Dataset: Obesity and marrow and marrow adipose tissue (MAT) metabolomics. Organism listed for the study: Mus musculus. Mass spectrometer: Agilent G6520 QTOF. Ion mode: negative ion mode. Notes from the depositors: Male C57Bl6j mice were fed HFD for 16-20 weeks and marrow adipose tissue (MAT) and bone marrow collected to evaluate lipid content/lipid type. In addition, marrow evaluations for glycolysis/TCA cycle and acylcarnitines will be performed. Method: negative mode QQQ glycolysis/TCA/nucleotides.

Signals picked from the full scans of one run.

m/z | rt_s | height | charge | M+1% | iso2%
389.180 | 114 | 1.5e3 | - | - | -
523.256 | 114 | 1.3e3 | - | - | -
373.183 | 114 | 1.2e3 | - | - | -
407.189 | 114 | 1.1e3 | - | - | -
118.904 | 114 | 1.1e3 | - | - | -
333.159 | 114 | 1.1e3 | - | - | -
409.182 | 114 | 9.0e2 | - | - | -
503.237 | 115 | 1.5e3 | - | - | -
381.141 | 115 | 1.3e3 | - | - | -
423.176 | 115 | 1.2e3 | - | - | -
405.190 | 115 | 1.0e3 | - | - | -
437.198 | 115 | 9.8e2 | - | - | -
283.265 | 116 | 1.0e4 | 1 | 22 | 3
525.248 | 116 | 1.4e3 | - | - | -
411.174 | 116 | 1.0e3 | - | - | -
113.061 | 116 | 9.6e2 | - | - | -
391.191 | 116 | 9.6e2 | - | - | -
279.232 | 117 | 1.4e3 | - | - | -
481.210 | 117 | 1.1e3 | 1 | 34 | -
371.152 | 117 | 1.0e3 | - | - | -
281.250 | 119 | 2.8e3 | 1 | 25 | -
256.237 | 119 | 1.8e3 | - | - | -
529.233 | 119 | 1.4e3 | - | - | -
445.193 | 120 | 1.3e3 | - | - | -
433.218 | 120 | 9.3e2 | - | - | -
613.274 | 123 | 1.1e3 | - | - | -
469.203 | 124 | 1.6e3 | - | - | -
247.042 | 124 | 1.5e3 | - | - | -
561.252 | 124 | 1.3e3 | - | - | -
673.308 | 124 | 1.0e3 | - | - | -
413.168 | 124 | 8.8e2 | - | - | -
557.245 | 125 | 2.3e3 | 1 | 30 | -
603.273 | 125 | 1.2e3 | - | - | -
555.241 | 125 | 1.2e3 | - | - | -
441.177 | 126 | 1.9e3 | - | - | -
619.269 | 126 | 1.2e3 | - | - | -
675.309 | 126 | 1.1e3 | - | - | -
383.152 | 126 | 1.1e3 | - | - | -
473.210 | 126 | 9.5e2 | - | - | -
501.212 | 127 | 3.8e3 | 1 | 25 | -
